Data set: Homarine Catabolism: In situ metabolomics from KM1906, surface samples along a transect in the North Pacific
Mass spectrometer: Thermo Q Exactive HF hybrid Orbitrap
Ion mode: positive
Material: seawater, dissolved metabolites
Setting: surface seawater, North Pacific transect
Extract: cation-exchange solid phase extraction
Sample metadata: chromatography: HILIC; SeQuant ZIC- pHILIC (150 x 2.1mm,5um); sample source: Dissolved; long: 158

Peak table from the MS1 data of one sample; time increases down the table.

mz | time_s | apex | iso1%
275.928 | 1051 | 2.5e4 | -
340.883 | 1051 | 1.7e4 | -
136.950 | 1053 | 5.7e4 | -
402.885 | 1053 | 3.3e4 | -
166.050 | 1054 | 1.9e4 | -
184.920 | 1054 | 1.5e4 | -
315.921 | 1055 | 2.7e4 | -
226.937 | 1055 | 2.4e4 | -
212.936 | 1055 | 2.3e4 | -
143.011 | 1055 | 1.7e4 | -
318.900 | 1055 | 1.7e4 | -
228.105 | 1055 | 1.6e4 | -
279.903 | 1056 | 1.9e4 | -
300.977 | 1056 | 1.9e4 | -
600.850 | 1056 | 1.6e4 | -
124.044 | 1057 | 2.2e4 | -
203.956 | 1058 | 9.3e4 | -
195.122 | 1058 | 2.0e4 | -
230.175 | 1058 | 1.6e4 | -
292.909 | 1058 | 1.6e4 | -
185.154 | 1058 | 1.6e4 | -
142.948 | 1058 | 9.7e4 | -
300.885 | 1058 | 5.1e4 | -
274.910 | 1058 | 4.0e4 | -
374.904 | 1058 | 3.8e4 | -
128.107 | 1058 | 2.0e4 | -
412.889 | 1058 | 1.6e4 | -
206.140 | 1058 | 1.6e4 | -
268.894 | 1059 | 7.1e4 | -
147.113 | 1059 | 2.0e4 | -
378.863 | 1059 | 1.8e4 | -
98.061 | 1059 | 1.7e4 | -
211.097 | 1060 | 2.0e4 | -
91.051 | 1060 | 1.9e4 | -
480.861 | 1060 | 1.8e4 | -
311.945 | 1061 | 1.7e4 | -
120.024 | 1061 | 1.7e4 | -
207.018 | 1062 | 1.7e4 | -
261.121 | 1063 | 1.5e4 | -
230.917 | 1064 | 1.9e4 | -
256.984 | 1065 | 1.7e4 | -
183.102 | 1065 | 1.6e4 | -
273.960 | 1066 | 1.7e4 | -
662.769 | 1067 | 2.0e4 | -
164.971 | 1067 | 1.5e4 | -
148.112 | 1068 | 1.6e4 | -
110.061 | 1068 | 1.6e4 | -
261.144 | 1069 | 1.8e4 | -
403.837 | 1069 | 1.8e4 | -
480.818 | 1070 | 2.9e4 | -
640.787 | 1070 | 1.9e4 | -
404.871 | 1071 | 2.4e4 | -
388.893 | 1071 | 1.9e4 | -
590.716 | 1073 | 3.7e4 | -
325.885 | 1073 | 3.5e4 | -
516.864 | 1073 | 3.2e4 | -
122.060 | 1073 | 2.1e4 | -
344.808 | 1073 | 2.1e4 | -
227.553 | 1073 | 1.9e4 | -
185.154 | 1073 | 1.6e4 | -
140.126 | 1073 | 1.5e4 | -
542.890 | 1073 | 6.3e4 | -
264.893 | 1073 | 4.7e4 | -
490.894 | 1073 | 4.3e4 | -
96.056 | 1073 | 4.2e4 | -
562.719 | 1073 | 3.8e4 | -
120.056 | 1073 | 3.4e4 | -
603.744 | 1073 | 3.3e4 | -
520.356 | 1073 | 2.8e4 | -
447.826 | 1073 | 1.8e4 | -
159.022 | 1073 | 1.8e4 | -
101.080 | 1073 | 1.7e4 | -
125.108 | 1073 | 1.7e4 | -
179.064 | 1073 | 1.5e4 | -
581.761 | 1074 | 3.9e4 | -
788.811 | 1074 | 3.8e4 | -
69.045 | 1074 | 2.8e4 | -
591.809 | 1074 | 2.0e4 | -
86.097 | 1074 | 2.0e4 | -
213.160 | 1074 | 1.6e4 | -
569.828 | 1075 | 5.3e4 | -
803.677 | 1075 | 4.9e4 | -
602.747 | 1075 | 4.4e4 | -
400.900 | 1075 | 2.3e4 | -
255.116 | 1075 | 1.9e4 | -
213.078 | 1075 | 1.9e4 | -
625.726 | 1075 | 1.8e4 | -
276.964 | 1075 | 1.8e4 | -
141.091 | 1075 | 1.7e4 | -
344.929 | 1076 | 4.9e4 | -
535.781 | 1076 | 4.4e4 | -
592.836 | 1076 | 3.5e4 | -
303.903 | 1076 | 3.1e4 | -
337.890 | 1076 | 2.0e4 | -
107.061 | 1076 | 1.8e4 | -
206.140 | 1076 | 1.7e4 | -
127.087 | 1076 | 1.6e4 | -
109.076 | 1076 | 1.6e4 | -
285.964 | 1077 | 7.9e4 | -
798.722 | 1077 | 5.9e4 | -
319.880 | 1077 | 5.8e4 | -
771.785 | 1077 | 5.8e4 | -
298.960 | 1077 | 5.2e4 | -
366.911 | 1077 | 4.1e4 | -
286.875 | 1077 | 2.7e4 | -
574.826 | 1077 | 2.7e4 | -
521.819 | 1077 | 2.6e4 | -
579.781 | 1077 | 2.2e4 | -
830.614 | 1077 | 2.0e4 | -
108.081 | 1077 | 2.0e4 | -
619.773 | 1077 | 2.0e4 | -
134.064 | 1077 | 1.9e4 | -
587.765 | 1077 | 1.8e4 | -
544.799 | 1077 | 1.7e4 | -
135.067 | 1077 | 1.7e4 | -
403.875 | 1077 | 1.6e4 | -
365.952 | 1077 | 1.5e4 | -
502.786 | 1078 | 9.0e4 | -
793.767 | 1078 | 7.0e4 | -
341.862 | 1078 | 6.5e4 | -
278.862 | 1078 | 6.4e4 | -
781.696 | 1078 | 5.9e4 | -
547.846 | 1078 | 5.7e4 | -
754.759 | 1078 | 5.4e4 | -
363.844 | 1078 | 3.6e4 | -
322.826 | 1078 | 3.6e4 | -
576.806 | 1078 | 3.6e4 | -
808.632 | 1078 | 3.3e4 | -
357.892 | 1078 | 3.0e4 | -
786.651 | 1078 | 2.9e4 | -
304.248 | 1078 | 2.5e4 | -
258.930 | 1078 | 2.4e4 | -
540.739 | 1078 | 2.2e4 | -
246.099 | 1078 | 2.1e4 | -
385.924 | 1078 | 2.0e4 | -
561.783 | 1078 | 1.9e4 | -
115.051 | 1078 | 1.8e4 | -
568.734 | 1079 | 9.3e4 | -
597.792 | 1079 | 5.5e4 | 22
624.729 | 1079 | 3.7e4 | -
556.828 | 1079 | 2.3e4 | -
302.991 | 1079 | 1.8e4 | -
340.349 | 1079 | 1.7e4 | -
111.081 | 1079 | 1.6e4 | -
347.879 | 1080 | 1.0e5 | -
362.848 | 1080 | 9.4e4 | -
382.889 | 1080 | 8.0e4 | -
300.844 | 1080 | 7.8e4 | -
352.937 | 1080 | 3.3e4 | -
394.906 | 1080 | 2.6e4 | -
423.915 | 1080 | 2.6e4 | -
562.810 | 1080 | 2.3e4 | -
531.885 | 1080 | 2.1e4 | -
73.040 | 1080 | 1.9e4 | -
241.004 | 1080 | 1.9e4 | -
320.929 | 1080 | 1.8e4 | -
356.280 | 1080 | 1.7e4 | -
159.158 | 1080 | 1.7e4 | -
104.108 | 1080 | 1.7e4 | -
209.154 | 1080 | 1.6e4 | -
495.849 | 1081 | 4.1e4 | -
198.185 | 1081 | 2.0e4 | -
216.160 | 1081 | 1.8e4 | -
500.805 | 1082 | 3.2e4 | -
93.045 | 1082 | 1.7e4 | -
388.893 | 1082 | 1.6e4 | -
384.830 | 1083 | 4.2e4 | -
369.861 | 1083 | 3.5e4 | -
381.855 | 1083 | 2.9e4 | -
359.873 | 1083 | 2.3e4 | -
347.867 | 1083 | 2.1e4 | -
662.769 | 1083 | 1.8e4 | -
130.061 | 1083 | 1.8e4 | -
140.082 | 1083 | 1.8e4 | -
97.051 | 1083 | 1.7e4 | -
75.094 | 1083 | 1.7e4 | -
185.117 | 1083 | 1.6e4 | -
368.827 | 1084 | 2.9e4 | -
584.792 | 1084 | 2.4e4 | -
425.856 | 1084 | 2.1e4 | -
136.076 | 1084 | 1.8e4 | -
462.147 | 1084 | 1.6e4 | -
77.039 | 1085 | 3.8e4 | -
228.105 | 1085 | 1.9e4 | -
227.553 | 1085 | 1.7e4 | -
640.787 | 1085 | 1.6e4 | -
502.802 | 1086 | 1.7e4 | -
618.775 | 1087 | 1.6e4 | -
469.939 | 1090 | 2.5e4 | -
274.994 | 1091 | 1.8e4 | -
128.082 | 1091 | 1.6e4 | -
210.930 | 1092 | 1.9e4 | -
219.983 | 1092 | 1.6e4 | -
249.185 | 1095 | 1.6e4 | -
380.900 | 1095 | 1.6e4 | -
82.015 | 1096 | 2.2e4 | -
176.962 | 1097 | 1.5e4 | -
318.901 | 1098 | 1.6e4 | -
502.881 | 1099 | 2.2e4 | -
128.093 | 1099 | 1.9e4 | -
143.011 | 1099 | 1.7e4 | -
84.058 | 1099 | 1.7e4 | -
174.113 | 1099 | 1.6e4 | -
265.178 | 1099 | 1.6e4 | -
209.154 | 1100 | 1.8e4 | -
143.107 | 1100 | 1.7e4 | -
312.041 | 1101 | 2.0e4 | -
475.894 | 1101 | 1.6e4 | -
416.874 | 1101 | 1.5e4 | -
464.797 | 1102 | 1.9e4 | -
206.140 | 1102 | 1.8e4 | -
89.060 | 1102 | 1.8e4 | -
496.872 | 1102 | 1.7e4 | -
468.859 | 1102 | 1.6e4 | -
359.882 | 1103 | 9.0e4 | -
386.819 | 1103 | 8.8e4 | -
408.801 | 1103 | 4.1e4 | -
387.913 | 1103 | 2.8e4 | -
462.855 | 1103 | 2.5e4 | -
365.932 | 1103 | 2.1e4 | -
484.837 | 1103 | 1.9e4 | -
420.333 | 1103 | 1.8e4 | -
430.783 | 1104 | 2.0e4 | -
442.815 | 1104 | 2.0e4 | -
399.847 | 1104 | 1.8e4 | -
163.033 | 1104 | 1.7e4 | -
421.829 | 1104 | 1.6e4 | -
411.057 | 1104 | 1.6e4 | -
420.832 | 1105 | 2.4e4 | -
415.877 | 1106 | 1.6e4 | -
193.002 | 1107 | 2.4e4 | -
107.967 | 1107 | 2.2e4 | -
456.883 | 1107 | 1.6e4 | -
112.062 | 1108 | 1.0e5 | -
86.097 | 1108 | 2.0e4 | -
97.051 | 1108 | 2.0e4 | -
289.249 | 1108 | 1.6e4 | -
175.119 | 1109 | 7.9e4 | -
93.041 | 1109 | 2.0e4 | -
159.023 | 1109 | 1.6e4 | -
141.051 | 1110 | 8.5e4 | -
70.041 | 1110 | 1.8e4 | -
113.060 | 1110 | 1.7e4 | -
188.128 | 1110 | 1.7e4 | -
140.082 | 1110 | 1.6e4 | -
316.189 | 1111 | 1.6e4 | -
275.928 | 1112 | 3.0e4 | -
207.018 | 1112 | 2.2e4 | -
479.863 | 1112 | 2.0e4 | -
333.056 | 1112 | 1.6e4 | -
179.011 | 1112 | 1.6e4 | -
240.143 | 1115 | 1.8e4 | -
239.128 | 1117 | 1.8e4 | -
159.065 | 1117 | 1.8e4 | -
384.403 | 1117 | 1.6e4 | -
185.117 | 1117 | 1.6e4 | -
227.556 | 1117 | 1.6e4 | -
302.882 | 1118 | 1.6e4 | -
131.163 | 1119 | 1.6e4 | -
116.002 | 1120 | 4.5e4 | -
170.154 | 1120 | 1.6e4 | -
294.952 | 1121 | 4.5e4 | -
374.857 | 1121 | 1.6e4 | -
77.039 | 1125 | 5.5e4 | -
129.077 | 1125 | 4.9e4 | -
166.050 | 1125 | 2.3e4 | -
313.984 | 1125 | 2.3e4 | -
456.883 | 1125 | 1.8e4 | -
213.281 | 1125 | 1.7e4 | -
362.929 | 1125 | 1.7e4 | -
198.906 | 1125 | 1.6e4 | -
227.553 | 1125 | 1.6e4 | -
482.837 | 1126 | 2.1e4 | -
292.909 | 1130 | 1.9e4 | -
108.081 | 1130 | 1.9e4 | -
382.877 | 1131 | 3.6e4 | -
142.939 | 1131 | 2.9e4 | -
294.973 | 1131 | 2.3e4 | -
128.144 | 1131 | 1.7e4 | -
141.051 | 1134 | 8.2e4 | -
457.880 | 1134 | 2.4e4 | -
411.057 | 1134 | 1.9e4 | -
300.977 | 1134 | 1.8e4 | -
227.554 | 1134 | 1.5e4 | -
278.903 | 1135 | 9.4e4 | -
111.040 | 1135 | 1.6e4 | -
397.916 | 1136 | 2.1e4 | -
115.076 | 1136 | 1.8e4 | -
304.900 | 1137 | 2.8e4 | -
141.091 | 1137 | 1.8e4 | -
115.051 | 1137 | 1.7e4 | -
108.081 | 1139 | 1.6e4 | -
97.051 | 1140 | 1.7e4 | -
208.935 | 1141 | 4.6e4 | -
140.082 | 1141 | 1.8e4 | -
278.995 | 1141 | 1.6e4 | -
86.097 | 1141 | 1.6e4 | -
125.096 | 1145 | 1.7e4 | -
136.950 | 1147 | 7.1e4 | -
166.050 | 1147 | 1.6e4 | -
298.902 | 1148 | 2.4e4 | -
216.160 | 1148 | 1.6e4 | -
102.034 | 1149 | 1.8e4 | -
299.943 | 1149 | 1.7e4 | -
374.857 | 1149 | 1.6e4 | -
279.903 | 1150 | 1.8e4 | -
178.903 | 1150 | 1.7e4 | -
197.009 | 1151 | 1.7e4 | -
159.149 | 1154 | 1.6e4 | -
128.082 | 1154 | 1.5e4 | -
211.097 | 1155 | 2.1e4 | -
214.984 | 1155 | 2.0e4 | -
111.040 | 1155 | 1.8e4 | -
318.939 | 1157 | 4.1e4 | -
344.893 | 1157 | 2.5e4 | -
100.040 | 1157 | 2.0e4 | -
227.557 | 1157 | 1.8e4 | -
391.961 | 1158 | 5.5e4 | -
474.894 | 1158 | 3.9e4 | -
274.894 | 1158 | 3.3e4 | -
176.962 | 1158 | 2.2e4 | -
232.115 | 1158 | 1.6e4 | -
222.950 | 1158 | 1.6e4 | -
356.881 | 1159 | 4.2e4 | -
313.984 | 1159 | 2.4e4 | -
164.971 | 1159 | 2.1e4 | -
266.915 | 1159 | 1.7e4 | -
77.039 | 1160 | 4.2e4 | -
69.046 | 1161 | 1.7e4 | -
165.068 | 1162 | 2.5e4 | -
292.909 | 1163 | 1.9e4 | -
115.076 | 1163 | 1.8e4 | -
340.268 | 1163 | 1.6e4 | -
197.009 | 1163 | 1.6e4 | -
502.881 | 1164 | 2.1e4 | -
97.065 | 1164 | 1.9e4 | -
322.868 | 1164 | 1.5e4 | -
422.870 | 1164 | 4.3e4 | -
399.891 | 1164 | 4.2e4 | -
188.948 | 1164 | 1.8e4 | -
184.889 | 1164 | 1.6e4 | -
233.123 | 1164 | 1.5e4 | -
378.863 | 1165 | 2.9e4 | -
180.940 | 1166 | 2.2e4 | -
249.185 | 1166 | 1.8e4 | -
478.866 | 1167 | 3.4e4 | -
322.911 | 1168 | 5.7e4 | -
244.933 | 1168 | 2.8e4 | -
482.837 | 1168 | 2.1e4 | -
335.979 | 1168 | 1.9e4 | -
228.105 | 1168 | 1.7e4 | -
396.917 | 1169 | 9.8e4 | -
122.007 | 1169 | 7.8e4 | -
77.039 | 1169 | 3.7e4 | -
395.920 | 1169 | 2.6e4 | -
390.965 | 1169 | 1.7e4 | -
171.960 | 1170 | 2.4e4 | -
404.860 | 1170 | 1.8e4 | -
198.944 | 1171 | 2.3e4 | -
352.922 | 1171 | 2.0e4 | -
314.887 | 1172 | 1.9e4 | -
298.910 | 1172 | 1.7e4 | -
77.039 | 1173 | 3.9e4 | -
85.052 | 1173 | 3.7e4 | -
120.056 | 1173 | 3.6e4 | -
97.051 | 1173 | 2.6e4 | -
86.097 | 1173 | 2.2e4 | -
384.404 | 1173 | 2.0e4 | -
101.080 | 1173 | 1.8e4 | -
379.901 | 1173 | 1.8e4 | -
356.280 | 1173 | 1.6e4 | -
218.937 | 1174 | 7.4e4 | -
346.983 | 1174 | 3.7e4 | -
137.057 | 1174 | 2.0e4 | -
185.117 | 1174 | 1.6e4 | -
140.959 | 1175 | 5.3e4 | -
85.077 | 1175 | 3.6e4 | -
412.889 | 1175 | 2.7e4 | -
70.041 | 1175 | 2.3e4 | -
110.061 | 1175 | 1.6e4 | -
113.046 | 1175 | 1.6e4 | -
74.061 | 1176 | 7.3e4 | -
108.045 | 1176 | 1.9e4 | -
94.046 | 1176 | 1.9e4 | -
103.087 | 1176 | 1.7e4 | -
252.929 | 1176 | 1.6e4 | -
125.038 | 1177 | 4.7e4 | -
462.147 | 1177 | 2.1e4 | -
128.093 | 1177 | 1.9e4 | -
127.076 | 1177 | 1.7e4 | -
143.011 | 1177 | 1.7e4 | -
127.062 | 1177 | 1.6e4 | -
72.045 | 1177 | 1.6e4 | -
125.082 | 1177 | 1.6e4 | -
258.917 | 1177 | 1.5e4 | -
143.107 | 1178 | 1.9e4 | -
127.087 | 1178 | 1.9e4 | -
144.081 | 1178 | 1.8e4 | -
98.061 | 1178 | 1.7e4 | -
335.979 | 1179 | 1.9e4 | -
